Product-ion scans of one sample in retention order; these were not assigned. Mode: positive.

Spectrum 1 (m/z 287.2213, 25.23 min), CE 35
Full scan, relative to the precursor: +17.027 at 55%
125.035 9
149.075 9
156.091 29
174.991 13
188.989 17
198.876 24
213.251 16
225.023 23
227.164 11
241.221 30
245.081 13
245.779 28
251.146 12
269.176 100

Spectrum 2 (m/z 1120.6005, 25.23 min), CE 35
431.404 23
542.069 60
553.246 47
774.853 11
890.375 39
990.063 46
1090.338 24
1105.775 100

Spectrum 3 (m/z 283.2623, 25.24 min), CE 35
133.140 5
135.037 4
148.974 13
177.048 9
197.126 5
213.116 9
227.284 5
237.120 7
241.206 81
242.056 14
247.211 27
259.926 4
265.196 100
266.040 6

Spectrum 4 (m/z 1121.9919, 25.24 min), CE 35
637.001 4
655.013 6
666.864 5
758.189 6
767.176 15
778.160 20
789.938 7
878.075 8
878.976 4
879.950 4
890.187 28
969.945 4
990.011 100
991.079 14

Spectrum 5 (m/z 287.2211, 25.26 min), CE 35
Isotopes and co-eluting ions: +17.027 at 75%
145.094 12
148.034 7
174.215 34
175.112 7
191.057 11
199.021 18
223.021 10
224.930 14
227.188 16
231.164 19
245.241 9
249.129 13
250.884 24
269.124 100

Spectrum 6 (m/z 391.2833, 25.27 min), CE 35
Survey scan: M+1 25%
113.936 16
149.088 89
150.090 80
167.180 100
168.095 28
260.041 48
262.059 38
279.162 74
280.218 72
303.355 15
333.310 21
340.950 31
355.988 22
375.030 16

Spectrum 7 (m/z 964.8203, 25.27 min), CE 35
908.414 100

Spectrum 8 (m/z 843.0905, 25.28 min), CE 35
551.984 9
742.390 56
747.821 86
768.816 35
771.719 45
778.164 100

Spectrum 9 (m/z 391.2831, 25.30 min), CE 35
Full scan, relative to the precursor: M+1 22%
112.952 6
113.894 5
148.806 64
149.944 100
278.949 38
280.167 11
347.261 31

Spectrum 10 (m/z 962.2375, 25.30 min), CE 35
743.372 59
907.911 100
943.706 17

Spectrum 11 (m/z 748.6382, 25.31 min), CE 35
203.727 54
729.679 100

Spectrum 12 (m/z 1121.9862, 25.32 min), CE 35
566.088 4
666.205 20
667.177 11
677.982 4
758.215 4
770.224 3
791.102 7
878.341 8
879.064 7
890.164 58
891.168 9
990.075 100
991.081 21
1110.272 3

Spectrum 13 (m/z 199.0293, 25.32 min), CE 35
80.907 30
82.914 39
86.067 15
92.997 27
97.076 25
106.994 43
111.037 78
114.058 13
120.894 23
157.913 100
163.076 39
168.982 12
171.053 23
181.045 92

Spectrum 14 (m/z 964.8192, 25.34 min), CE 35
863.269 100
881.201 20

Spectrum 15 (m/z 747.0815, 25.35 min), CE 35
283.330 52
556.245 27
628.243 20
640.535 56
701.276 16
724.592 93
728.435 81
737.372 100

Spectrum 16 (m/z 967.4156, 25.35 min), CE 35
946.613 48
948.564 22
952.414 100

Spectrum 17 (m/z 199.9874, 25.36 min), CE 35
73.936 32
97.032 29
99.939 16
101.085 41
111.048 100
115.015 20
120.969 24
123.926 10
140.131 24
142.921 31
165.104 18
176.954 16
182.071 91
182.842 23

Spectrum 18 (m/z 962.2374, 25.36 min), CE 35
411.961 77
485.864 40
686.731 42
883.458 100
916.893 46
920.350 33

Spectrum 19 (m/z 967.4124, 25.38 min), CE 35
657.468 6
912.727 5
939.959 100

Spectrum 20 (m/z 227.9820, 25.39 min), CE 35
186.809 100
191.067 2
208.970 3
210.026 10

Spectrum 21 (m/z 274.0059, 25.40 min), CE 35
149.104 53
159.072 14
163.108 72
173.075 61
187.210 31
189.180 39
197.055 13
212.068 8
217.254 19
232.741 21
237.735 11
238.932 16
246.940 30
256.279 100

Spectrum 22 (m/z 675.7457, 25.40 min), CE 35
553.513 62
572.077 34
612.097 40
629.823 67
631.459 100
638.156 68
657.897 51

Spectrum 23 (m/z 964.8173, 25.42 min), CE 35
640.306 47
940.875 100

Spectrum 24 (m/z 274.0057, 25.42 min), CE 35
119.837 5
151.040 15
164.125 17
175.070 9
176.840 5
216.068 13
216.999 41
218.161 13
229.289 12
231.752 12
233.115 32
250.910 12
255.186 100
256.080 74

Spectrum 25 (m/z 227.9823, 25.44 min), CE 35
109.016 7
145.071 3
186.943 100
210.005 5

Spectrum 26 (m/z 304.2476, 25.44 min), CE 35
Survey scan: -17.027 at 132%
199.026 5
241.113 5
245.850 7
258.732 80
262.720 12
264.011 22
280.825 3
286.216 73
286.917 100

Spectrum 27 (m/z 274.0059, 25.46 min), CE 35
189.148 21
197.227 17
203.088 11
204.252 25
213.197 43
228.043 18
233.002 27
234.093 16
246.126 13
253.091 16
255.178 100
256.224 44
258.743 20
265.133 17

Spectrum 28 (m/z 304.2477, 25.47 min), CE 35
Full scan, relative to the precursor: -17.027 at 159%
199.026 4
218.244 6
245.088 6
246.199 5
259.269 3
262.810 78
264.023 14
267.723 3
273.247 4
280.909 23
285.978 32
286.965 100
294.991 11

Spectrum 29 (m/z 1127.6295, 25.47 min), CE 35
515.006 89
1082.758 90
1094.199 100

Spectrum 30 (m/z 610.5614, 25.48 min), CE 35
355.232 27
356.108 13
522.634 100
563.283 26
564.156 17
574.750 17
585.231 14
591.399 10
592.009 27
593.137 43
593.899 59
598.859 26
602.561 63

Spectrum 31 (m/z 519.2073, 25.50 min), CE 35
152.157 7
281.108 10
477.252 90
477.973 100
497.472 33

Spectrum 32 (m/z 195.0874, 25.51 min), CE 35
88.905 6
132.911 5
138.001 100
151.040 3
153.856 8
163.098 3
177.014 14

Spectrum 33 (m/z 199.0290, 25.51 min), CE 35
82.900 31
86.103 7
94.987 43
98.066 13
107.117 16
121.086 13
125.068 8
128.950 20
143.086 9
157.824 100
163.116 22
171.171 13
180.989 80
184.824 11

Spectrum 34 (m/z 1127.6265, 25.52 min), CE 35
737.338 100
1055.821 41
1059.366 45

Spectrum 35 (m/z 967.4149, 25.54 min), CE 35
949.124 100

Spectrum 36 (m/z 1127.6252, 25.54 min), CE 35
322.689 20
399.389 54
439.758 100
779.947 10
1041.422 7
1066.463 43
1110.640 45

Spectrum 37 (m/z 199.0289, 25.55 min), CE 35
69.011 11
83.033 95
85.873 13
92.959 11
94.942 68
96.927 29
110.929 48
112.087 8
120.922 25
138.986 24
157.808 100
163.029 28
163.806 36
181.077 63

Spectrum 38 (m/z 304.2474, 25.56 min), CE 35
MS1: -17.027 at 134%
173.822 8
195.136 6
199.199 19
205.101 11
240.788 8
254.992 11
257.921 18
258.955 26
262.806 65
273.872 7
280.760 13
286.226 98
286.912 100
288.151 12

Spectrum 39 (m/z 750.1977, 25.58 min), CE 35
563.747 20
668.706 10
679.558 20
693.140 100
703.712 44

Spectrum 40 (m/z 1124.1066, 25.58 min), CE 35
725.193 11
878.169 100
922.642 72
995.855 32
1077.862 20

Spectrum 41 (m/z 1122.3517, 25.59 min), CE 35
566.257 9
647.153 7
766.252 17
766.992 12
768.026 6
778.100 20
877.935 24
879.189 9
890.075 36
891.202 11
970.128 10
989.914 100
990.926 31
1101.342 7

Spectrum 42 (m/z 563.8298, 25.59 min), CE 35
265.249 8
348.212 100
436.839 44
505.871 41
521.072 99
522.824 89
534.928 64
539.306 10
545.446 84
546.187 94

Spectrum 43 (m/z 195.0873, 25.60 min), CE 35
89.081 4
132.963 6
138.012 100
138.937 7
151.118 5
153.836 6
163.023 4
177.015 17

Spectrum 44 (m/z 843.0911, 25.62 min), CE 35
652.522 100
824.162 86

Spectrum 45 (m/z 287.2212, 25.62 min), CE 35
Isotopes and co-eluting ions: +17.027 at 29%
93.031 11
149.014 23
159.142 11
174.977 22
199.214 41
224.757 36
225.932 23
226.938 30
230.816 11
245.161 43
245.906 33
246.892 12
266.879 14
269.213 100

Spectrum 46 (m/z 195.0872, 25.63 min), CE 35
88.987 6
109.859 5
132.945 5
138.091 100
151.099 6
153.939 6
166.967 5
177.071 11
185.936 2

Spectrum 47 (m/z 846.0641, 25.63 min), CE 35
775.931 8
779.853 13
791.298 31
807.778 100
827.434 51
831.675 12

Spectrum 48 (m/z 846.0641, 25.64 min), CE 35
594.277 22
653.626 41
691.948 22
806.141 44
824.931 100

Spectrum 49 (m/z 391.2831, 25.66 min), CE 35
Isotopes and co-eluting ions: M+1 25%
133.076 4
148.987 59
149.983 31
167.023 44
167.890 25
266.094 7
278.901 71
279.901 100
345.970 2
351.393 9
368.801 4
373.881 44
374.949 9

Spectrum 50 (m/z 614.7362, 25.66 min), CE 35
156.991 24
287.715 8
512.038 27
567.749 36
573.105 55
576.214 28
591.292 10
595.928 16
596.841 100
605.441 85
612.881 7

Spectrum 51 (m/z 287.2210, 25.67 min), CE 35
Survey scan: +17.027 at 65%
124.868 15
163.142 11
174.957 40
177.219 17
199.058 36
213.223 9
216.995 12
225.212 22
231.156 18
241.236 15
243.192 17
245.905 46
249.213 10
269.175 100

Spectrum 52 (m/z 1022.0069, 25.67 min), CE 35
566.104 3
572.974 11
656.271 9
675.341 8
770.233 5
779.051 13
790.132 35
791.096 53
869.915 4
890.208 100
891.047 20
975.798 9

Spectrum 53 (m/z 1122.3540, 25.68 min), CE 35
678.166 5
756.043 6
766.346 4
767.320 12
777.886 9
778.590 15
858.091 9
878.116 5
878.960 2
890.215 37
957.771 5
970.396 3
990.213 100
991.211 11

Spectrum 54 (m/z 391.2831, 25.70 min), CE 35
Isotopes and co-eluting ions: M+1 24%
148.907 100
150.036 62
166.957 40
167.976 11
259.184 7
260.803 6
279.036 59
279.996 72
346.923 8
350.934 30
353.723 27
357.735 10
370.061 17
373.965 20

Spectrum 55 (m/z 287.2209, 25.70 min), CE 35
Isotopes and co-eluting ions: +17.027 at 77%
121.121 12
163.018 13
174.842 27
189.075 9
199.049 17
203.145 10
222.873 11
224.935 50
231.074 22
241.140 36
243.191 8
251.244 13
259.061 14
269.215 100

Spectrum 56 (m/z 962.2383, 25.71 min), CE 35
425.413 39
917.969 100
924.731 65
943.143 27

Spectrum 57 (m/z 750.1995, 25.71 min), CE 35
451.873 54
689.567 13
696.238 62
705.740 56
729.012 100

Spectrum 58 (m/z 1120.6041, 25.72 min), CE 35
335.234 10
665.963 29
766.438 26
890.275 80
1096.974 100

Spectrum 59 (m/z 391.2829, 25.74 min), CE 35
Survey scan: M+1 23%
113.992 4
148.993 100
150.040 44
166.875 26
253.038 4
261.779 15
278.919 68
279.892 69
344.985 3
349.171 16
352.206 12
367.984 16
373.829 24

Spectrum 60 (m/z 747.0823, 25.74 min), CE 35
617.114 37
624.834 100
673.873 27
706.467 37
728.697 31

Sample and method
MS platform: LTQ-FT (Thermo Fisher Scientific)
Sample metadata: a blank or control run
Data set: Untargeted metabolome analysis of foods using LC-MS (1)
